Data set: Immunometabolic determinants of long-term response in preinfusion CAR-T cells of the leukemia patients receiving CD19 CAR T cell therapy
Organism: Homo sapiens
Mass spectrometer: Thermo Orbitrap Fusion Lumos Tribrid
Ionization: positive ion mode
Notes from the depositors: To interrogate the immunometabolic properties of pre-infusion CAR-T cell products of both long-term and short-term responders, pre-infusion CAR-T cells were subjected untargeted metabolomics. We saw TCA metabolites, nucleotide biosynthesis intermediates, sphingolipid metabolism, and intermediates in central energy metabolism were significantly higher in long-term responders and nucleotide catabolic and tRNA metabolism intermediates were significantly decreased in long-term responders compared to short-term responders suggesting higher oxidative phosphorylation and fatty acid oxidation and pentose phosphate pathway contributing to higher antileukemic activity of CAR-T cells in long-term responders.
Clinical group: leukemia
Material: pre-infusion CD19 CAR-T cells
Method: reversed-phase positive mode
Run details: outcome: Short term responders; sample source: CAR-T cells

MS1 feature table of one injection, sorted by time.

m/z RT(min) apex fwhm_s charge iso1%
124.0523 3.11 2.6e6 9 - -
223.0638 3.14 1.6e7 133 - -
297.0826 3.14 8.6e6 133 - -
124.0523 3.14 2.1e6 5 - -
225.0606 3.14 1.6e6 133 - -
188.0918 3.22 6.3e7 7 1 9
170.0811 3.22 1.0e7 7 1 9
210.0737 3.22 8.0e6 7 1 8
375.1759 3.23 3.9e6 5 1 17
397.1581 3.23 3.8e6 5 1 19
152.0707 3.24 2.0e6 8 - -
123.0553 3.25 2.0e6 6 - -
124.0523 3.30 2.4e6 9 - -
159.1127 3.37 2.0e6 363 - -
124.0523 3.42 2.4e6 9 1 8
123.0553 3.42 2.2e6 14 - -
132.1018 3.43 2.7e6 6 1 7
118.0862 3.44 2.0e6 11 - -
131.1178 3.48 1.8e6 3 - -
136.0617 3.50 5.7e6 43 - -
124.0523 3.54 2.1e6 6 - -
123.0553 3.54 2.0e6 7 - -
357.0673 3.56 4.1e6 181 - -
118.0862 3.61 2.0e6 21 - -
307.0834 3.62 3.9e6 7 2 22
124.0523 3.64 2.4e6 6 - -
356.0705 3.70 7.0e6 181 - -
123.0553 3.72 2.0e6 7 - -
225.0430 3.73 2.3e6 133 - -
472.4437 3.73 2.0e6 132 - -
355.0700 3.74 2.4e7 181 - -
371.1014 3.75 7.1e7 181 1 35
124.0523 3.77 2.2e6 4 - -
123.0553 3.79 2.1e6 4 - -
298.0828 3.81 1.6e6 133 - -
445.1201 3.82 2.3e6 184 - -
123.0553 3.82 2.0e6 2 - -
131.1178 3.84 1.9e6 15 - -
123.0553 3.86 2.0e6 2 - -
124.0523 3.90 2.5e6 6 - -
